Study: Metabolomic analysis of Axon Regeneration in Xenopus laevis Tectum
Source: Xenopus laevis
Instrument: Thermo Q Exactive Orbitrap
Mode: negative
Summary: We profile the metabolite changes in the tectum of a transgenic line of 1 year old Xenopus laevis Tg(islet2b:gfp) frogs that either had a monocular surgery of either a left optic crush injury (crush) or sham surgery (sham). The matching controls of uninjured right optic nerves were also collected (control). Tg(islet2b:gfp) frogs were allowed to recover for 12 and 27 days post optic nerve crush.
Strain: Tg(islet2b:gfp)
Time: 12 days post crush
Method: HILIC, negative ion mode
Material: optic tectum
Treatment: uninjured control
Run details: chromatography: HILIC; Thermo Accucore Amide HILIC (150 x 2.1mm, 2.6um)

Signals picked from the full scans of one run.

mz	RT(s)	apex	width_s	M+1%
248.9607	787	3.9e4	5	-
105.0182	787	3.9e4	9	-
205.8393	787	3.5e4	4	-
180.8991	787	3.5e4	12	-
172.8673	787	3.2e4	12	-
191.8547	787	2.7e4	10	-
80.9736	787	2.7e4	5	-
129.9748	787	2.2e4	8	-
316.9482	787	1.9e4	7	-
102.9557	787	1.7e4	7	-
194.9149	787	1.5e4	12	-
262.9765	787	1.4e4	7	-
126.8801	787	1.3e4	7	-
330.9640	787	1.1e4	7	-
182.8962	787	1.1e4	12	-
258.9163	787	1.0e4	9	-
150.9408	787	1.0e4	7	-
104.9528	787	1.0e4	6	-
132.8669	790	6.8e4	3	-
134.8638	801	3.4e4	4	-
160.8412	802	1.8e5	3	-
132.8668	802	7.6e4	3	-
112.9845	803	2.0e5	4	-
82.9529	803	9.2e4	4	-
136.8621	803	5.3e4	4	-
80.9736	803	4.9e4	4	-
193.8151	803	4.2e4	8	-
158.8459	803	3.6e4	4	-
286.0812	803	3.1e4	4	14
258.0467	803	3.0e4	4	-
155.8733	803	2.2e4	4	-
82.9707	803	1.9e4	5	-
190.9280	803	1.4e4	5	-
105.0182	803	9.5e3	3	-
132.8669	810	2.4e5	4	-
187.8605	810	1.7e5	4	-
208.0644	810	1.6e5	5	10
134.8639	810	1.5e5	4	-
201.8016	810	1.3e5	4	3
256.0497	810	1.1e5	4	11
189.8576	810	1.1e5	3	-
158.8459	810	1.0e5	4	-
134.8651	810	9.7e4	4	-
136.8621	810	6.7e4	4	-
257.8194	810	6.6e4	7	-
235.0836	810	6.6e4	4	12
193.8152	810	6.0e4	3	-
255.8223	810	6.0e4	7	-
218.0933	810	5.0e4	5	11
207.8364	810	4.7e4	4	-
170.8702	810	4.5e4	3	-
205.8393	810	4.4e4	4	-
219.8551	810	4.0e4	3	-
221.8523	810	3.8e4	3	-
163.8388	810	3.8e4	3	-
441.6817	810	3.4e4	5	-
439.6847	810	3.0e4	4	-
180.9725	810	2.8e4	4	-
172.8672	810	2.6e4	3	-
136.8610	810	2.4e4	4	-
204.9438	810	2.3e4	5	-
259.8165	810	2.1e4	7	-
443.6788	810	2.1e4	4	-
248.9606	810	1.9e4	4	-
128.9586	810	1.9e4	3	-
209.8335	810	1.8e4	4	-
437.6877	810	1.4e4	12	-
286.0813	810	1.4e4	8	-
194.9149	810	1.3e4	7	-
223.8493	810	1.3e4	4	-
214.1347	810	1.2e4	4	-
186.1031	810	1.2e4	8	-
185.8652	810	1.2e4	8	-
182.8961	810	1.2e4	12	-
102.9556	810	1.1e4	3	-
186.8831	810	1.0e4	6	-
381.1604	810	9.9e3	5	20
469.7130	810	9.9e3	8	-
200.1189	810	9.6e3	7	-
467.7160	810	9.4e3	8	-
82.9529	811	1.8e5	4	-
80.9736	811	1.2e5	4	-
105.0182	811	9.3e4	4	-
84.9499	811	6.1e4	4	-
82.9707	811	5.2e4	3	-
92.9268	811	1.3e4	4	-
107.9927	811	1.2e4	4	-
82.9529	814	1.4e4	4	-
190.9279	816	8.6e4	5	-
204.9437	816	4.8e4	4	-
170.8701	816	4.2e4	5	-
172.8672	816	2.7e4	5	-
132.8669	816	2.2e4	4	-
91.0024	821	2.5e4	5	-
91.0025	824	3.2e5	9	-
82.9529	824	1.5e4	4	-
112.9845	825	1.4e5	3	3
190.9280	825	1.0e5	3	-
170.8702	825	6.4e4	4	-
204.9438	825	5.1e4	3	-
180.8991	825	3.9e4	5	-
172.8672	825	3.8e4	4	-
194.9149	825	1.5e4	3	-
126.8800	825	1.3e4	6	-
128.9586	825	1.2e4	4	-
180.9725	825	1.2e4	7	-
186.8830	825	1.1e4	4	-
218.9595	825	9.9e3	4	-
132.8669	826	9.8e4	3	-
84.9499	826	2.0e4	4	-
155.8733	826	1.8e4	7	-
381.1605	826	1.6e4	7	19
172.0873	827	3.4e5	15	-
208.0644	827	1.5e5	15	10
132.8669	827	1.3e5	6	-
256.0497	827	9.1e4	7	10
134.8639	827	8.3e4	6	-
201.8016	827	7.1e4	15	-
134.8651	827	5.9e4	6	-
286.0813	827	5.6e4	5	14
235.0836	827	4.6e4	15	9
136.8621	827	3.8e4	6	-
193.8151	827	3.8e4	7	-
136.8610	827	1.5e4	6	-
160.8413	828	3.7e5	8	2
112.9845	828	2.2e5	15	2
82.9529	828	1.2e5	5	-
164.8354	828	1.1e5	6	-
80.9736	828	5.7e4	16	-
187.8605	828	5.0e4	6	2
190.9280	828	4.0e4	3	-
205.8393	828	2.9e4	16	-
218.0933	828	2.4e4	17	-
158.8459	828	2.3e4	16	-
82.9707	828	1.9e4	10	-
92.0058	828	1.3e4	7	-
105.9593	828	1.3e4	4	-
166.8324	828	1.2e4	18	-
158.9903	828	1.1e4	15	-
212.9789	828	9.3e3	14	-
164.8356	831	3.1e4	6	-
207.8364	832	3.0e4	16	-
187.8604	832	2.6e4	4	-
193.8151	833	3.3e4	4	-
258.0467	833	2.3e4	8	-
257.8194	833	1.7e4	9	-
162.8383	834	2.6e5	6	-
160.8413	835	2.7e5	7	-
82.9529	835	8.1e4	9	-
187.8605	835	2.7e4	6	-
441.6816	835	1.3e4	9	-
439.6846	835	1.2e4	9	-
255.8223	837	1.7e4	9	-
160.8428	837	1.6e4	8	-
105.0182	842	4.4e4	3	-
190.9279	843	2.9e4	4	-
180.8990	843	1.1e4	4	-
195.8104	844	2.9e4	4	-
82.9528	849	1.5e4	3	-
91.0024	850	1.3e5	4	-
112.9845	850	8.0e4	3	-
134.8638	851	3.0e4	3	-
198.8079	851	1.5e4	4	-
160.8412	852	3.8e5	6	7
84.9499	852	3.6e4	4	-
164.8354	853	3.3e5	4	2
112.9845	853	3.2e5	12	-
132.8669	853	2.5e5	4	-
82.9529	853	1.3e5	6	-
187.8605	853	1.3e5	4	-
256.0496	853	1.2e5	13	12
190.9279	853	1.2e5	4	-
189.8575	853	8.4e4	4	-
170.8701	853	8.0e4	4	-
158.8459	853	7.0e4	4	-
136.8621	853	7.0e4	4	-
235.0836	853	6.6e4	13	11
173.0907	853	6.2e4	13	-
204.9437	853	5.0e4	5	-
172.8672	853	5.0e4	4	-
205.8393	853	4.7e4	5	2
218.0932	853	4.4e4	13	-
146.9377	853	2.8e4	7	-
180.9724	853	2.5e4	4	-
136.8610	853	2.3e4	4	-
105.0182	853	2.0e4	3	-
209.8334	853	2.0e4	4	-
182.8961	853	1.9e4	7	-
128.9586	853	1.9e4	4	-
221.8522	853	1.8e4	12	-
126.8800	853	1.8e4	5	-
184.8859	853	1.7e4	5	-
155.8733	853	1.7e4	13	-
248.9606	853	1.6e4	4	-
194.9148	853	1.6e4	5	-
138.8592	853	1.3e4	4	-
105.9593	853	1.2e4	6	-
186.8830	853	1.2e4	7	-
191.8546	853	1.2e4	5	-
214.1347	853	1.1e4	13	16
